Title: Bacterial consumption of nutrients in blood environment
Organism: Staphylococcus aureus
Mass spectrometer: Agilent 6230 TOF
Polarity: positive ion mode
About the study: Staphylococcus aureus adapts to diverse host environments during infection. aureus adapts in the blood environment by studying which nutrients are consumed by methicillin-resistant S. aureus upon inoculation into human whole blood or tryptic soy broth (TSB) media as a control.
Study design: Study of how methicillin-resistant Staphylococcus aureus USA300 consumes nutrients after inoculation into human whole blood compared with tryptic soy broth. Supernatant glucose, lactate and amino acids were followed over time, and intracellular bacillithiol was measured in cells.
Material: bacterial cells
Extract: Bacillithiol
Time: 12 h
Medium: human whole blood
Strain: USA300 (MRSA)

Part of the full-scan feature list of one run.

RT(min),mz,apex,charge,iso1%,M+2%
0.14,483.286,8.0e3,-,-,-
0.16,426.224,8.2e3,-,-,-
0.29,364.333,7.8e3,-,-,-
0.31,556.429,9.2e3,-,-,-
0.34,339.206,1.0e4,-,-,-
0.34,403.228,8.0e3,-,-,-
0.36,140.075,1.2e4,-,-,-
0.39,397.223,8.3e3,-,-,-
0.41,497.268,1.1e4,-,-,-
0.41,369.271,1.0e4,-,-,-
0.41,174.137,9.9e3,-,-,-
0.41,452.387,8.0e3,-,-,-
0.49,399.249,2.0e4,-,-,-
0.49,415.295,1.1e4,-,-,-
0.49,356.299,8.5e3,-,-,-
0.49,155.112,8.1e3,-,-,-
0.58,166.102,8.5e3,-,-,-
0.61,369.276,9.7e3,-,-,-
0.61,164.095,9.6e3,-,-,-
0.61,181.115,9.0e3,-,-,-
0.63,408.352,1.5e4,-,-,-
0.63,403.222,7.7e3,-,-,-
0.64,341.269,1.2e4,-,-,-
0.66,174.137,9.4e3,-,-,-
0.66,488.369,8.5e3,-,-,-
0.68,364.333,8.3e3,-,-,-
0.69,400.316,1.5e4,-,-,-
0.76,289.992,9.8e3,-,-,-
0.78,248.964,1.5e4,-,-,-
0.81,400.310,1.3e4,-,-,-
0.81,280.168,1.2e4,-,-,-
0.81,816.696,1.2e4,-,-,-
0.81,264.938,1.2e4,-,-,-
0.81,403.232,8.6e3,-,-,-
0.81,454.005,8.2e3,-,-,-
0.83,447.341,2.2e4,-,-,-
0.83,365.174,1.3e4,-,-,-
0.83,448.337,8.0e3,-,-,-
0.86,291.972,9.5e3,-,-,-
0.86,197.153,8.1e3,-,-,-
